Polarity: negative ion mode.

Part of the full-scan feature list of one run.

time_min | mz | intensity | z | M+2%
1.98 | 130.087 | 3.8e1 | - | -
1.99 | 260.029 | 2.2e1 | - | -
1.99 | 465.132 | 1.6e1 | - | -
2.00 | 162.982 | 9.1e0 | - | -
2.01 | 520.072 | 3.3e1 | 1 | -
2.01 | 490.078 | 2.0e1 | - | -
2.01 | 116.928 | 1.5e1 | - | -
2.01 | 295.106 | 6.1e0 | - | -
2.02 | 399.981 | 5.1e0 | - | -
2.03 | 1160.348 | 1.3e1 | - | -
2.03 | 152.896 | 9.1e0 | - | -
2.03 | 1547.438 | 5.1e0 | - | -
2.04 | 565.039 | 1.9e1 | - | -
2.04 | 113.022 | 1.1e1 | - | -
2.04 | 125.027 | 5.1e0 | - | -
2.05 | 114.055 | 2.0e1 | - | -
2.05 | 666.011 | 5.1e0 | - | -
2.05 | 926.242 | 3.5e0 | - | -
2.06 | 1385.406 | 9.1e0 | - | -
2.06 | 132.867 | 6.9e0 | - | -
2.06 | 118.993 | 3.0e0 | - | -
2.06 | 130.088 | 3.0e1 | - | -
2.06 | 161.045 | 2.1e1 | - | -
2.06 | 1466.966 | 1.1e1 | - | -
2.06 | 134.865 | 4.1e0 | - | -
2.07 | 360.021 | 3.4e1 | - | -
2.08 | 138.022 | 8.1e0 | - | -
2.09 | 1191.363 | 3.9e1 | - | -
2.10 | 646.186 | 4.8e1 | - | -
2.10 | 593.120 | 5.1e0 | - | -
2.11 | 1324.405 | 2.7e1 | - | -
2.11 | 698.100 | 1.5e1 | - | -
2.11 | 494.075 | 1.2e1 | - | -
2.11 | 661.692 | 8.1e0 | 2 | -
2.11 | 661.181 | 1.7e1 | 1 | -
2.11 | 1619.985 | 7.1e0 | - | -
2.13 | 520.074 | 4.8e1 | - | -
2.13 | 1323.390 | 4.4e1 | - | -
2.13 | 620.008 | 1.2e1 | - | -
2.14 | 146.937 | 1.0e1 | - | -
2.15 | 1313.379 | 5.1e0 | - | -
2.16 | 409.116 | 1.2e1 | - | -
2.17 | 777.231 | 1.8e1 | - | -
2.17 | 103.918 | 8.1e0 | - | -
2.17 | 206.968 | 7.1e0 | - | -
2.17 | 172.055 | 6.1e0 | - | -
2.18 | 161.048 | 1.2e1 | - | -
2.19 | 145.931 | 4.1e0 | - | -
2.19 | 583.145 | 3.4e0 | - | -
2.20 | 134.984 | 7.1e0 | - | -
2.21 | 447.990 | 2.8e1 | - | -
2.21 | 101.026 | 1.2e1 | - | -
2.22 | 161.042 | 3.2e1 | - | -
2.22 | 396.033 | 1.9e1 | - | -
2.22 | 160.891 | 4.6e0 | - | -
2.23 | 565.047 | 1.5e1 | - | -
2.24 | 116.927 | 2.2e1 | - | -
2.24 | 101.021 | 1.3e1 | - | -
2.25 | 551.185 | 4.6e1 | - | -
2.25 | 413.991 | 3.3e1 | - | -
2.25 | 135.042 | 2.1e1 | - | -
2.25 | 425.161 | 6.1e0 | - | -
2.25 | 705.048 | 3.0e0 | - | -
2.26 | 408.027 | 4.4e1 | - | -
2.26 | 582.143 | 4.3e1 | - | -
2.26 | 317.034 | 2.3e1 | - | -
2.26 | 665.091 | 8.1e0 | - | -
2.26 | 283.040 | 4.1e0 | - | -
2.27 | 389.976 | 2.4e1 | - | -
2.27 | 409.016 | 1.8e1 | - | -
2.27 | 122.894 | 3.0e0 | - | -
2.28 | 318.039 | 1.9e1 | - | -
2.28 | 1473.449 | 6.1e0 | - | -
2.28 | 425.953 | 4.1e0 | - | -
2.28 | 777.222 | 1.9e1 | - | -
2.28 | 616.123 | 1.1e1 | - | -
2.29 | 783.030 | 3.5e1 | - | -
2.29 | 854.233 | 1.1e1 | - | -
2.29 | 196.884 | 4.1e0 | - | -
2.30 | 798.016 | 2.8e1 | - | -
2.30 | 464.096 | 2.2e1 | - | -
2.30 | 565.031 | 1.3e1 | - | -
2.30 | 644.122 | 1.0e1 | - | -
2.30 | 579.022 | 6.1e0 | - | -
2.30 | 134.868 | 5.7e0 | - | -
2.31 | 490.059 | 4.9e1 | - | -
2.31 | 493.070 | 1.6e1 | - | -
2.31 | 587.879 | 6.1e0 | - | -
2.32 | 687.209 | 6.1e0 | - | -
2.33 | 589.011 | 3.0e1 | - | -
2.34 | 183.016 | 1.8e1 | - | -
2.35 | 102.949 | 1.3e1 | - | -
2.38 | 137.011 | 4.7e1 | - | -
2.38 | 167.030 | 9.1e0 | - | -
2.38 | 466.056 | 3.2e1 | - | -
2.42 | 487.042 | 1.5e1 | - | -
2.43 | 509.064 | 2.3e1 | - | -
2.43 | 103.056 | 8.1e0 | - | -
2.43 | 115.924 | 5.1e0 | - | -
2.44 | 357.090 | 1.8e1 | - | -
2.45 | 508.090 | 3.3e1 | - | -
2.45 | 565.045 | 2.1e1 | - | -
2.46 | 101.022 | 2.3e1 | - | -
2.46 | 102.950 | 1.5e1 | - | -
2.46 | 103.917 | 7.1e0 | - | -
2.47 | 161.045 | 4.6e1 | - | -
2.47 | 113.025 | 2.1e1 | - | -
2.47 | 118.992 | 7.1e0 | - | -
2.49 | 101.940 | 5.1e0 | - | -
2.49 | 162.980 | 9.1e0 | - | -
2.51 | 449.106 | 4.7e1 | - | -
2.52 | 183.010 | 1.9e1 | - | -
2.52 | 305.060 | 1.0e1 | - | -
2.52 | 134.991 | 6.1e0 | - | -
2.54 | 359.042 | 9.1e0 | - | -
2.54 | 178.974 | 8.1e0 | - | -
2.54 | 158.943 | 3.0e0 | - | -
2.55 | 611.133 | 2.0e1 | - | -
2.55 | 146.941 | 6.5e0 | - | -
2.55 | 145.930 | 8.1e0 | - | -
2.55 | 643.091 | 6.1e0 | - | -
2.56 | 616.130 | 9.3e0 | - | -
2.56 | 103.921 | 8.1e0 | - | -
2.56 | 218.862 | 5.1e0 | - | -
2.57 | 147.044 | 4.4e1 | - | -
2.57 | 625.013 | 1.2e1 | - | -
2.58 | 851.028 | 1.7e1 | - | -
2.58 | 114.059 | 5.1e0 | - | -
2.59 | 465.047 | 2.1e1 | - | -
2.59 | 265.945 | 5.1e0 | - | -
2.60 | 152.894 | 2.0e1 | - | -
2.60 | 520.920 | 1.1e1 | - | -
2.60 | 224.053 | 5.1e0 | - | -
2.62 | 363.174 | 5.1e0 | - | -
2.63 | 432.119 | 1.6e1 | - | -
2.63 | 114.055 | 1.5e1 | - | -
2.65 | 146.934 | 9.9e0 | - | -
2.65 | 118.988 | 7.0e0 | - | -
2.65 | 173.871 | 6.8e0 | - | -
2.66 | 103.921 | 1.0e1 | - | -
2.66 | 105.933 | 4.1e0 | - | -
2.67 | 116.926 | 1.9e1 | - | -
2.68 | 472.978 | 1.5e1 | - | -
2.68 | 133.052 | 1.2e1 | - | -
2.68 | 101.020 | 4.1e0 | - | -
2.69 | 183.015 | 1.7e1 | - | -
2.69 | 565.037 | 1.1e1 | - | -
2.71 | 271.018 | 1.8e1 | - | -
2.71 | 134.863 | 4.1e0 | - | -
2.71 | 116.929 | 1.9e1 | - | -
2.72 | 206.969 | 1.0e1 | - | -
2.76 | 121.029 | 2.3e1 | - | -
2.76 | 611.137 | 1.9e1 | - | -
2.76 | 1050.295 | 7.1e0 | - | -
2.77 | 477.034 | 1.5e1 | - | -
2.77 | 237.973 | 8.3e0 | - | -
2.77 | 279.956 | 4.0e1 | - | -
2.77 | 160.038 | 2.3e1 | - | -
2.77 | 295.997 | 2.2e1 | - | -
2.80 | 162.887 | 5.1e0 | - | -
2.81 | 116.930 | 1.9e1 | - | -
2.81 | 146.940 | 1.0e1 | - | -
2.81 | 103.917 | 8.1e0 | - | -
2.83 | 359.003 | 3.2e1 | - | -
2.83 | 375.046 | 3.1e1 | - | -
2.86 | 156.895 | 7.1e0 | - | -
2.87 | 175.050 | 5.1e0 | - | -
2.88 | 482.077 | 3.2e1 | - | -
2.88 | 476.091 | 2.8e1 | - | -
2.88 | 178.978 | 5.1e0 | - | -
2.89 | 152.902 | 6.1e0 | - | -
2.90 | 790.158 | 4.1e0 | - | -
2.91 | 173.868 | 5.1e0 | - | -
2.92 | 223.058 | 3.5e1 | - | -
2.93 | 178.845 | 5.1e0 | - | -
2.93 | 115.921 | 4.1e0 | - | -
2.93 | 206.972 | 9.1e0 | - | -
2.94 | 134.984 | 1.1e1 | - | -
2.96 | 179.057 | 5.1e0 | - | -
2.99 | 611.113 | 1.2e1 | - | -
3.00 | 117.930 | 1.3e1 | - | -
3.01 | 115.925 | 4.1e0 | - | -
3.01 | 161.048 | 3.0e0 | - | -
3.03 | 385.109 | 1.9e1 | - | -
3.03 | 323.089 | 1.1e1 | - | -
3.03 | 464.189 | 8.1e0 | - | -
3.04 | 517.150 | 2.3e1 | - | -
3.05 | 619.187 | 8.1e0 | - | -
3.05 | 307.082 | 6.1e0 | - | -
3.06 | 121.030 | 1.1e1 | - | -
3.06 | 134.865 | 4.1e0 | - | -
3.06 | 457.805 | 3.0e0 | - | -
3.07 | 116.925 | 1.8e1 | - | -
3.09 | 494.072 | 7.1e0 | - | -
3.09 | 190.932 | 6.1e0 | - | -
3.10 | 102.951 | 1.8e1 | - | -
3.10 | 410.046 | 9.1e0 | - | -
3.10 | 206.970 | 9.1e0 | - | -
3.12 | 118.993 | 8.1e0 | - | -
3.15 | 358.021 | 2.7e1 | - | -
